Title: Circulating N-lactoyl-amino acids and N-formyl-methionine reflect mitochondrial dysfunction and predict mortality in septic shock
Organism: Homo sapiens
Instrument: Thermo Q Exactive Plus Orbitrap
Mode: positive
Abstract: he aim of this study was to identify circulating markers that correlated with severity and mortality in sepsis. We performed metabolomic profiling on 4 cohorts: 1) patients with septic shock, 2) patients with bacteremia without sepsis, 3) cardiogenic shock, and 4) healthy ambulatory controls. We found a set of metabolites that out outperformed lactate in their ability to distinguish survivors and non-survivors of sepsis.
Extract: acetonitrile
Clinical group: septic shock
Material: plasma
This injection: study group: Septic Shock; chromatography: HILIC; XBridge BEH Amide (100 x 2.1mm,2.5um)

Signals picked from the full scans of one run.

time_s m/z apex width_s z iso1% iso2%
229 299.139 9.5e4 30 - - -
229 261.073 9.2e4 6 - - -
229 270.135 7.1e4 5 - - -
229 317.056 7.0e4 40 - - -
229 371.138 6.0e4 13 - - -
229 162.076 5.3e4 29 - - -
229 82.053 5.0e4 38 - - -
230 146.118 4.2e5 7 - - -
230 274.118 4.0e5 6 - - -
230 563.221 2.8e5 12 - - -
230 201.033 2.6e5 6 - - -
230 337.142 2.2e5 11 - - -
230 189.069 2.1e5 8 - - -
230 275.160 2.0e5 6 - - -
230 372.201 1.6e5 10 - - -
230 405.132 1.5e5 5 - - -
230 264.054 9.9e4 6 - - -
230 212.074 9.4e4 5 - - -
230 146.027 8.7e4 7 - - -
230 408.179 8.6e4 10 - - -
230 363.145 8.4e4 22 - - -
230 256.820 7.9e4 9 - - -
230 292.970 7.7e4 5 - - -
230 484.244 7.0e4 5 - - -
230 431.097 6.8e4 5 - - -
230 188.092 6.8e4 30 - - -
230 360.111 6.2e4 5 - - -
230 114.063 6.2e4 11 - - -
230 345.002 5.9e4 10 - - -
230 328.121 5.8e4 8 - - -
230 376.123 5.8e4 12 - - -
230 283.112 5.7e4 6 - - -
230 496.339 5.6e4 7 - - -
230 277.209 5.3e4 5 - - -
230 305.149 5.2e4 7 - - -
231 143.107 9.2e5 6 1 8 -
231 309.133 6.2e5 6 - - -
231 458.147 6.2e5 6 1 22 -
231 118.065 5.1e5 6 - - -
231 125.096 3.6e5 5 - - -
231 269.138 3.5e5 6 - - -
231 346.064 3.2e5 7 1 13 -
231 149.023 3.2e5 24 - - -
231 161.117 2.6e5 5 - - -
231 144.044 2.6e5 5 - - -
231 82.945 2.5e5 12 - - -
231 355.113 1.8e5 5 1 23 -
231 376.166 1.6e5 22 - - -
231 338.087 1.5e5 5 - - -
231 302.196 9.9e4 10 - - -
231 97.101 9.0e4 5 - - -
231 89.035 8.2e4 16 - - -
231 326.160 7.9e4 6 - - -
231 252.150 7.8e4 6 - - -
231 539.248 7.8e4 5 - - -
231 206.117 6.9e4 6 - - -
231 513.219 6.8e4 5 - - -
231 301.154 6.1e4 7 - - -
231 180.087 5.1e4 10 - - -
231 254.824 4.7e4 7 - - -
232 530.104 7.7e5 6 1 24 -
232 134.060 7.5e5 5 - - -
232 80.948 6.7e5 12 - - -
232 298.114 4.6e5 6 - - -
232 360.069 3.2e5 6 1 17 -
232 166.072 3.2e5 7 - - -
232 257.226 2.9e5 5 - - -
232 331.115 2.9e5 6 1 16 -
232 336.135 2.6e5 24 - - -
232 269.088 2.4e5 6 - - -
232 546.098 1.8e5 5 - - -
232 96.922 1.8e5 12 - - -
232 225.061 1.7e5 5 - - -
232 369.165 1.5e5 7 - - -
232 196.865 8.5e4 10 - - -
232 343.005 7.8e4 25 - - -
232 222.076 7.6e4 10 - - -
232 347.089 7.1e4 5 - - -
232 350.087 7.0e4 6 - - -
232 112.896 6.3e4 9 - - -
232 98.919 6.3e4 10 - - -
232 288.119 6.0e4 6 - - -
232 198.862 5.9e4 10 - - -
232 247.168 5.9e4 7 - - -
232 154.061 5.7e4 30 - - -
232 389.125 5.7e4 7 - - -
232 138.906 5.6e4 10 - - -
232 178.053 4.9e4 11 - - -
232 314.779 4.8e4 6 - - -
233 430.316 8.1e5 6 1 24 -
233 128.071 3.3e5 9 - - -
233 191.048 3.1e5 5 - - -
233 173.128 2.9e5 14 - - -
233 245.096 2.3e5 6 - - -
233 290.112 2.1e5 9 - - -
233 172.072 1.3e5 123 - - -
233 189.087 1.3e5 7 - - -
233 370.117 1.1e5 12 - - -
233 319.129 1.0e5 5 - - -
233 508.127 1.0e5 5 - - -
233 256.093 9.7e4 5 - - -
233 564.225 9.1e4 14 - - -
233 275.074 9.0e4 5 - - -
233 379.623 7.8e4 6 - - -
233 482.229 7.1e4 5 - - -
233 206.067 6.0e4 34 - - -
235 168.065 1.1e6 7 1 8 -
235 88.022 2.1e5 6 - - -
235 171.063 1.5e5 6 - - -
235 263.103 1.2e5 6 - - -
235 207.076 8.2e4 6 - - -
235 106.065 7.9e4 6 - - -
235 291.069 7.8e4 7 - - -
235 132.044 5.5e4 6 - - -
236 186.112 8.7e5 7 1 10 -
236 174.998 6.9e5 8 1 5 -
236 152.071 6.7e5 6 1 8 -
236 134.027 5.5e5 6 - - -
236 236.998 5.2e5 8 1 6 -
236 406.188 4.3e5 12 1 18 -
236 287.100 3.0e5 17 - - -
236 98.071 2.3e5 47 - - -
236 144.987 1.4e5 6 - - -
236 294.957 1.3e5 8 - - -
236 136.048 1.1e5 9 - - -
236 579.216 9.1e4 17 - - -
236 190.972 8.6e4 5 - - -
236 211.069 5.9e4 9 - - -
236 423.126 5.6e4 6 - - -
236 252.972 5.4e4 9 - - -
236 172.133 4.7e4 11 - - -
237 174.112 9.4e5 6 1 8 -
237 246.097 2.5e5 6 1 10 -
237 425.142 2.4e5 6 1 18 -
237 191.107 2.1e5 6 - - -
237 173.096 1.6e5 5 - - -
237 196.094 1.6e5 6 - - -
237 104.992 1.4e5 14 - - -
237 451.007 1.3e5 5 - - -
237 238.071 1.2e5 10 - - -
237 568.348 1.1e5 5 - - -
237 374.144 9.0e4 6 - - -
237 313.100 8.8e4 6 - - -
237 208.118 7.7e4 7 - - -
237 168.102 6.3e4 8 - - -
237 502.170 6.1e4 6 - - -
237 150.091 5.8e4 9 - - -
237 300.181 5.8e4 10 - - -
237 303.074 5.6e4 9 - - -
237 501.263 5.5e4 5 - - -
238 550.228 1.4e5 6 1 36 -
238 205.051 8.9e4 6 - - -
238 328.102 7.7e4 5 - - -
238 315.134 5.8e4 5 - - -
240 189.073 7.2e5 8 - - -
240 534.197 4.6e5 7 1 30 -
240 183.069 2.0e5 10 - - -
240 556.178 1.2e5 6 - - -
240 162.022 9.9e4 6 - - -
240 270.170 9.8e4 10 - - -
240 195.087 6.5e4 10 - - -
240 548.086 5.8e4 11 - - -
241 403.085 5.7e5 6 1 13 -
241 323.196 1.6e5 7 - - -
241 176.037 1.4e5 7 - - -
241 409.147 9.9e4 7 - - -
241 592.249 9.3e4 6 - - -
241 338.087 7.5e4 6 - - -
241 546.224 5.9e4 5 - - -
241 474.321 5.5e4 6 - - -
242 244.154 1.0e6 7 1 13 -
242 476.337 4.2e5 7 1 29 -
242 157.076 4.2e5 6 - - -
242 428.300 3.9e5 6 - - -
242 175.086 2.5e5 6 - - -
242 176.128 2.0e5 9 - - -
242 985.255 1.1e5 5 - - -
242 220.108 8.7e4 48 - - -
243 130.065 7.6e5 6 - - -
243 206.095 4.8e5 6 - - -
243 170.060 3.9e5 6 - - -
243 91.054 3.8e5 6 - - -
243 526.104 3.5e5 8 1 24 -
243 520.096 2.6e5 6 - - -
243 219.076 2.1e5 6 - - -
243 143.072 1.9e5 5 - - -
243 221.092 1.8e5 5 - - -
243 189.067 1.6e5 7 - - -
243 218.092 1.5e5 5 - - -
243 353.170 1.4e5 9 - - -
243 115.054 1.4e5 5 - - -
243 155.045 1.3e5 13 - - -
243 467.152 1.3e5 7 - - -
243 427.159 1.0e5 6 - - -
243 252.196 8.8e4 9 - - -
243 380.256 8.7e4 10 - - -
243 265.035 7.7e4 11 - - -
243 173.071 6.4e4 5 - - -
245 647.219 9.0e5 5 1 38 -
245 132.081 8.9e5 7 - - -
245 560.306 6.6e5 6 1 32 -
245 758.568 3.9e5 18 1 46 -
245 180.102 3.4e5 9 - - -
245 565.261 3.4e5 6 1 30 -
245 305.186 3.4e5 8 - - -
245 117.057 2.6e5 7 - - -
245 87.055 2.6e5 9 - - -
245 431.169 2.3e5 4 - - -
245 708.358 2.0e5 3 - - -
245 271.075 1.8e5 5 - - -
245 546.197 1.7e5 7 - - -
245 607.312 1.6e5 12 - - -
245 142.065 1.5e5 6 - - -
245 285.144 1.4e5 5 - - -
245 475.132 1.4e5 6 - - -
245 160.076 1.3e5 6 - - -
245 810.598 1.0e5 19 1 57 -
245 718.131 9.7e4 8 - - -
245 293.056 9.4e4 6 - - -
245 97.040 9.2e4 79 - - -
245 268.104 8.4e4 6 - - -
245 329.005 7.4e4 12 - - -
245 453.151 7.2e4 7 - - -
245 81.053 5.9e4 5 - - -
246 260.047 5.3e5 7 - - -
246 317.102 3.3e5 5 - - -
246 297.005 3.3e5 5 - - -
246 458.244 2.7e5 7 1 27 -
246 144.102 2.5e5 9 - - -
246 188.176 2.4e5 42 - - -
246 782.568 2.2e5 16 1 42 -
246 609.327 1.9e5 9 1 52 -
246 74.023 1.9e5 9 - - -
246 125.004 1.7e5 6 - - -
246 786.599 1.7e5 15 1 35 -
246 325.162 1.3e5 6 - - -
246 463.069 8.5e4 7 - - -
246 385.219 7.3e4 7 - - -
246 788.613 5.7e4 19 - - -
247 302.103 7.1e5 7 - - -
247 666.389 6.0e5 6 1 30 18
247 77.038 4.5e5 5 - - -
247 207.113 4.3e5 8 - - -
247 93.070 4.3e5 6 - - -
247 398.155 3.0e5 6 - - -
247 85.028 2.6e5 3 - - -
247 79.054 2.5e5 3 - - -
247 119.073 2.3e5 7 - - -
247 102.046 2.3e5 6 - - -
247 255.058 2.3e5 5 - - -
247 364.225 2.3e5 6 - - -
247 318.077 2.2e5 6 - - -
247 342.212 2.2e5 6 - - -
247 275.073 2.1e5 8 - - -
247 198.062 1.9e5 7 - - -
247 105.070 1.7e5 7 - - -
247 436.122 1.7e5 6 - - -
247 138.091 1.4e5 8 - - -
247 426.284 1.1e5 5 - - -
247 291.047 8.8e4 6 - - -
247 333.698 7.3e4 6 - - -
247 128.932 6.7e4 30 - - -
247 188.034 6.3e4 10 - - -
247 808.583 6.1e4 13 - - -
247 477.213 5.5e4 7 - - -
248 175.079 1.0e6 7 - - -
248 503.169 9.0e5 8 1 30 25
248 136.076 8.4e5 8 - - -
248 321.181 7.9e5 8 1 19 -
248 595.349 5.0e5 7 1 48 -
248 184.097 2.1e5 6 - - -
248 163.086 2.0e5 8 - - -
248 148.076 1.9e5 8 - - -
248 174.055 1.8e5 8 - - -
248 583.293 1.8e5 5 - - -
248 234.167 1.7e5 7 - - -
248 420.204 1.7e5 35 - - -
248 379.234 1.6e5 7 - - -
248 115.075 1.6e5 6 - - -
248 191.085 1.5e5 6 - - -
248 386.238 1.4e5 7 - - -
248 92.057 1.3e5 7 - - -
248 170.092 1.2e5 9 - - -
248 176.139 9.7e4 9 - - -
248 806.568 9.5e4 18 - - -
248 173.081 9.0e4 6 - - -
248 784.582 8.9e4 19 - - -
248 206.045 8.8e4 16 - - -
248 479.128 8.7e4 5 - - -
249 303.095 1.0e6 6 - - -
249 247.048 5.3e5 7 - - -
249 539.267 5.1e5 6 - - -
249 253.056 4.7e5 7 - - -
249 275.124 3.5e5 7 - - -
249 760.584 2.9e5 18 1 48 -
249 319.069 2.5e5 5 - - -
249 397.110 2.5e5 7 - - -
249 555.241 2.5e5 6 - - -
249 339.166 1.7e5 5 - - -
249 615.314 1.4e5 7 1 52 -
249 297.105 1.4e5 5 - - -
249 371.123 1.3e5 6 - - -
249 172.119 1.3e5 10 - - -
249 214.143 9.3e4 8 - - -
249 99.066 8.1e4 56 - - -
249 164.070 8.0e4 12 - - -
249 147.113 6.2e4 9 - - -
249 101.035 5.2e4 54 - - -
250 296.149 9.0e5 7 - - -
250 511.215 4.0e5 6 1 31 -
250 154.061 3.6e5 6 - - -
250 290.134 1.8e5 9 - - -
250 506.138 1.8e5 5 - - -
250 473.259 1.5e5 6 - - -
250 531.312 1.2e5 3 - - -
250 308.124 1.2e5 6 - - -
250 513.299 1.0e5 8 - - -
250 236.171 9.7e4 5 - - -
250 135.003 9.6e4 16 - - -
250 89.071 6.1e4 60 - - -
251 467.189 9.9e5 6 1 22 -
251 429.233 6.5e5 6 1 16 -
251 74.071 2.6e5 7 - - -
251 260.075 1.7e5 6 - - -
251 130.097 1.6e5 8 - - -
251 268.090 1.4e5 5 - - -
251 226.024 1.1e5 8 - - -
251 89.058 8.7e4 7 - - -
251 455.069 8.6e4 5 - - -
251 103.037 8.1e4 5 - - -
251 261.094 7.3e4 11 - - -
251 657.312 5.7e4 8 - - -
251 613.298 5.4e4 9 - - -
251 481.218 4.7e4 5 - - -
253 132.096 8.4e5 3 - - -
253 226.082 2.8e5 7 - - -
253 247.107 2.5e5 5 - - -
253 311.117 2.4e5 7 - - -
253 487.286 2.3e5 5 - - -
253 304.161 2.2e5 7 - - -
253 287.160 2.1e5 13 - - -
253 268.009 2.0e5 6 - - -
253 223.020 1.9e5 7 - - -
253 132.092 1.7e5 7 - - -
253 269.089 1.6e5 5 - - -
253 315.112 1.5e5 5 - - -
253 326.146 1.4e5 8 - - -
253 153.066 1.4e5 59 - - -
253 149.019 1.2e5 8 - - -
253 502.190 1.1e5 5 - - -
253 100.556 8.3e4 5 - - -
253 311.146 7.7e4 7 - - -
253 273.058 7.5e4 6 - - -
253 589.301 6.9e4 6 - - -
253 168.096 5.5e4 12 - - -
253 314.147 5.1e4 25 - - -
253 502.117 5.1e4 7 - - -
254 443.259 4.6e5 5 1 16 -
254 173.128 4.3e5 7 - - -
254 516.301 4.1e5 6 - - -
254 182.092 2.7e5 7 - - -
254 136.021 1.9e5 135 - - -
254 86.101 1.8e5 5 - - -
254 560.327 1.5e5 5 - - -
254 344.194 1.0e5 8 - - -
254 136.062 6.3e4 70 - - -
254 136.048 5.1e4 17 - - -
254 137.046 5.0e4 14 - - -
254 489.299 5.0e4 6 - - -
255 176.066 1.1e6 7 - - -
255 399.233 4.7e5 6 - - -
255 472.275 4.4e5 5 - - -
255 234.024 1.4e5 5 - - -
255 188.092 1.3e5 6 - - -
255 217.068 6.1e4 8 - - -
255 177.112 4.8e4 8 - - -
255 135.080 4.8e4 24 - - -
256 115.086 4.8e5 4 1 9 -
256 335.110 4.7e5 5 - - -
256 428.249 4.5e5 5 - - -
256 355.207 4.4e5 6 - - -
256 366.187 3.9e5 5 - - -
256 103.050 1.5e5 7 - - -
256 402.284 1.5e5 8 - - -
256 587.244 1.4e5 6 - - -
256 235.092 1.3e5 6 - - -
256 184.064 1.3e5 6 - - -
256 190.107 1.1e5 6 - - -
256 299.139 8.1e4 7 - - -
256 123.079 6.9e4 13 - - -
256 153.090 6.8e4 10 - - -
256 279.144 6.7e4 5 - - -
256 88.039 5.7e4 12 - - -
256 306.189 5.6e4 6 - - -
257 176.029 4.0e5 5 - - -
257 212.103 1.5e5 5 - - -
257 674.374 1.4e5 5 - - -
257 90.055 1.0e5 10 - - -
257 117.114 1.0e5 9 - - -
257 192.102 9.4e4 11 - - -
